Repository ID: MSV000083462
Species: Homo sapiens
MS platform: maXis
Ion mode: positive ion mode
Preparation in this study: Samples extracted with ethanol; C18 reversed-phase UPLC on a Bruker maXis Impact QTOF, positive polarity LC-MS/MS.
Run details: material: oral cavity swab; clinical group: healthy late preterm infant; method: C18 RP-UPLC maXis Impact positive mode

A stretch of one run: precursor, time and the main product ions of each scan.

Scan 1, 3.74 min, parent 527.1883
m/z            intensidade
325.101        6
199.066        5
185.086        21
182.057        10
181.054        100
155.074        6
153.059        10

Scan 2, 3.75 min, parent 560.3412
m/z            intensidade
411.235        5
332.228        5
317.160        4
316.158        21
299.148        4
298.147        32
245.192        9
229.124        30
202.133        10
201.128        100
174.136        5
173.133        39
86.099         13

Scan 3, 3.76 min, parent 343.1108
m/z            intensidade
283.034        15
265.019        6
181.055        40
166.092        4
164.085        5
163.080        76
149.064        20
129.105        8
120.084        22
105.037        100
95.052         5
84.083         7

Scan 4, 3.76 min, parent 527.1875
m/z            intensidade
325.100        5
199.066        4
185.085        23
182.057        10
181.054        100
153.058        10

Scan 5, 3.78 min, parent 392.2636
m/z            intensidade
279.177        14
227.181        6
200.189        5
199.186        58
166.091        18
120.084        21
87.103         6
86.099         100

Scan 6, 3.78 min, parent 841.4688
m/z            intensidade
841.467        67
797.458        25
776.926        16
776.420        33
775.920        30
720.381        31
719.878        60
719.377        74
655.354        21
654.852        26
641.291        18
599.350        21
599.317        17
598.813        34
598.310        58
471.255        38
399.159        27
358.170        97
246.196        16
245.192        99
243.140        35
242.191        15
229.124        100
215.145        25
201.128        59
129.106        28
102.058        16
86.099         86

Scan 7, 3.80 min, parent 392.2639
m/z            intensidade
279.176        10
227.181        5
200.190        4
199.186        44
166.091        15
120.085        17
87.102         5
86.100         100

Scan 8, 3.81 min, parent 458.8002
m/z            intensidade
457.252        11
317.080        6
252.175        6
251.168        54
249.152        9
247.100        12
247.065        9
234.086        8
233.084        48
232.080        7
215.033        6
181.056        9
177.117        30
163.079        7
149.064        8
146.099        10
144.080        12
133.090        100
124.084        10
120.085        10
107.074        6
105.037        7
102.070        11
89.062         73
87.047         7
86.100         11
80.058         11
73.032         10

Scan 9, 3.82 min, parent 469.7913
m/z            intensidade
468.273        19
468.239        12
467.275        68
451.278        9
449.256        12
447.749        15
447.245        13
365.156        9
347.123        11
277.101        14
263.131        16
262.126        21
261.116        89
251.087        24
234.090        11
233.086        56
218.107        12
181.052        13
177.118        65
149.065        11
144.082        31
133.089        100
131.087        15
124.083        13
120.085        13
105.038        10
102.071        23
89.062         74

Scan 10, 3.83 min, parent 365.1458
m/z            intensidade
365.146        58
363.231        8
363.177        10
349.206        38
321.176        6
309.168        10
293.141        17
291.166        13
285.072        18
273.153        7
267.059        14
252.131        7
251.132        100
247.092        10
233.120        8
216.030        8
215.028        38
207.107        6
197.018        31
179.009        10
167.073        11
160.998        9
149.062        13
133.108        9
109.069        7
107.088        10
105.039        14
99.047         9

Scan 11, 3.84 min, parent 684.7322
m/z            intensidade
641.301        11
628.373        12
627.864        12
614.439        21
501.354        20
471.262        12
399.161        23
388.266        27
358.169        51
356.227        19
275.178        31
259.102        15
258.151        36
257.167        15
243.143        19
242.193        14
231.102        12
230.127        14
229.126        86
227.107        13
215.146        17
201.129        100
199.111        16
147.118        13
129.106        96
102.059        15
86.099         40
72.083         18

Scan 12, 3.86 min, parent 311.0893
m/z            intensidade
311.089        19
245.110        12
230.086        4
218.029        8
173.063        7
157.084        7
156.082        100
156.016        41
155.073        8
154.066        11
108.048        35
92.053         20

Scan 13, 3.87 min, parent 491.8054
m/z            intensidade
489.275        25
469.263        14
353.143        14
319.117        10
301.101        14
285.075        13
283.184        10
283.162        10
277.105        12
274.130        10
267.058        15
251.085        11
233.083        15
221.142        14
215.033        15
203.090        11
197.019        19
181.053        10
177.117        43
166.093        11
149.064        26
133.089        100
131.074        10
124.084        17
120.083        13
102.072        11
89.062         72
86.101         17

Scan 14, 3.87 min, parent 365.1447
m/z            intensidade
365.147        54
363.188        16
349.212        34
347.195        11
321.022        12
309.177        9
293.145        17
291.163        10
285.068        31
267.063        20
251.131        85
249.158        11
233.086        9
215.028        98
197.018        100
179.006        40
167.075        20
161.104        9
160.994        14
149.064        20
145.106        10
135.085        14
133.106        11
131.089        9
125.099        9
109.067        10
107.091        13
105.038        27

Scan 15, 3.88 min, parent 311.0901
m/z            intensidade
311.091        15
245.111        11
218.030        7
173.064        8
157.085        7
156.082        100
156.017        38
155.074        8
154.066        12
108.048        38
92.053         23

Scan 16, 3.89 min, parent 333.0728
m/z            intensidade
215.030        6
181.055        4
150.068        11
149.065        100
105.037        27

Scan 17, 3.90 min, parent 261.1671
m/z            intensidade
216.146        9
209.079        8
207.144        6
191.062        11
188.149        27
177.102        6
170.110        6
157.105        5
132.086        5
121.087        5
120.085        100
114.097        8
114.047        8
113.037        6
105.071        11
105.035        9
103.058        7
95.087         6
95.053         5

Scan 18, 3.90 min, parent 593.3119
m/z            intensidade
591.260        20
385.196        5
365.146        7
351.226        6
337.114        13
335.196        5
283.159        6
283.053        5
278.117        20
277.113        100
244.106        6
240.137        5
233.084        5
227.183        4
201.129        6
166.093        4
161.064        7
159.097        15
157.140        14
151.043        5
149.065        6
136.080        6
129.107        19
129.073        6
86.098         8
84.084         6

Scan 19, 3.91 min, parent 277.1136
m/z            intensidade
277.114        100
237.096        3
232.176        3
215.029        5
211.087        4
209.071        4
178.124        4
177.121        9
162.096        8
161.120        3
160.120        6
149.105        3
135.085        4
133.104        4
133.089        3
123.085        3
119.089        6
107.089        4
107.050        3
105.036        10

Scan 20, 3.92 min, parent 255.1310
m/z            intensidade
150.067        5
149.065        100
121.033        12
106.041        8
105.038        71
95.052         4

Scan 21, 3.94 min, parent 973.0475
m/z            intensidade
973.049        65
907.997        17
907.501        26
906.998        25
885.484        12
861.499        16
851.959        12
851.457        24
850.953        51
850.453        56
786.430        15
785.930        14
733.402        31
729.886        19
729.386        25
641.301        13
620.312        25
491.266        19
362.219        30
358.171        15
264.151        16
263.148        100
245.195        59
243.142        20
235.152        64
215.146        14
136.080        23
86.100         35

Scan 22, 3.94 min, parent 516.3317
m/z            intensidade
514.258        11
513.292        13
318.184        22
305.144        46
305.115        9
303.135        17
249.118        11
233.086        13
211.174        34
193.164        23
177.118        28
175.154        20
155.108        9
151.043        9
149.063        10
136.124        10
136.079        10
135.122        29
133.091        100
124.086        29
109.106        19
103.043        13
102.072        30
89.064         90
87.046         12
86.101         13
80.057         16
73.032         14

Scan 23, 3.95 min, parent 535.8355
m/z            intensidade
534.302        8
533.313        19
533.276        7
513.292        11
347.176        13
337.116        10
325.215        7
287.156        7
277.106        9
265.170        9
240.115        7
239.160        7
233.084        10
221.145        22
215.030        8
188.109        7
178.122        8
177.119        59
166.095        21
144.081        24
136.078        7
134.092        10
133.090        100
124.086        8
89.063         97
86.100         11
80.057         7
73.032         7

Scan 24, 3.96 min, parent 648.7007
m/z            intensidade
620.314        4
491.269        4
399.166        10
362.220        6
358.172        7
338.119        14
337.116        100
335.192        6
305.149        5
264.150        5
263.148        22
245.195        9
236.156        6
235.151        33
229.124        7
201.132        7
149.064        11
137.082        5
136.081        29
132.106        13
129.108        9
102.059        6
86.099         28
72.084         5

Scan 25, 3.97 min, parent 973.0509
m/z            intensidade
973.050        47
907.500        19
907.002        17
885.487        11
861.500        13
851.458        19
850.956        36
850.456        37
839.409        11
786.434        12
785.935        13
734.405        12
733.400        25
729.888        16
729.386        21
641.299        12
620.315        23
491.266        17
362.219        30
358.174        17
264.152        14
263.149        100
245.194        54
243.144        21
235.153        62
215.148        14
136.081        25
86.100         33

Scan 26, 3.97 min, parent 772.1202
m/z            intensidade
743.488        7
627.878        9
614.445        8
501.351        7
471.260        9
399.172        7
388.269        9
362.220        14
359.177        8
358.175        25
275.179        11
264.150        11
263.148        74
259.103        11
258.152        7
257.172        8
242.196        15
236.156        22
235.152        100
229.127        26
201.132        15
199.116        10
137.082        9
136.081        79
129.106        36
86.100         11
84.084         7
72.085         13

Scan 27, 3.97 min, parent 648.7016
m/z            intensidade
451.182        9
444.214        12
443.211        30
399.161        5
338.118        12
337.117        100
335.193        5
277.106        22
263.148        9
259.093        6
235.153        10
201.128        4
149.066        5
136.081        8
86.101         11

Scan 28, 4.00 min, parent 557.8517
m/z            intensidade
555.298        13
351.193        12
349.199        13
347.178        11
300.166        11
277.109        40
259.095        19
241.087        11
233.088        18
221.146        14
199.191        10
181.057        9
177.119        65
166.090        9
159.099        19
155.107        17
151.044        14
149.067        10
144.082        28
136.080        15
134.093        11
133.091        100
124.087        11
120.084        13
102.072        16
89.064         63
87.050         14
86.102         12

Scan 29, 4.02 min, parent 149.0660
m/z            intensidade
149.065        13
106.042        7
105.039        100
95.054         25
77.042         26

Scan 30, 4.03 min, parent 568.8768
m/z            intensidade
567.326        29
567.271        6
361.173        6
337.119        6
261.113        8
221.148        12
202.114        10
199.132        6
184.080        10
181.059        12
177.119        46
164.112        6
155.106        7
146.101        10
144.080        7
137.065        6
134.096        11
133.091        100
124.086        23
120.084        8
105.038        7
102.072        23
90.066         7
89.064         92
87.047         13
86.102         9
80.058         11
73.033         10
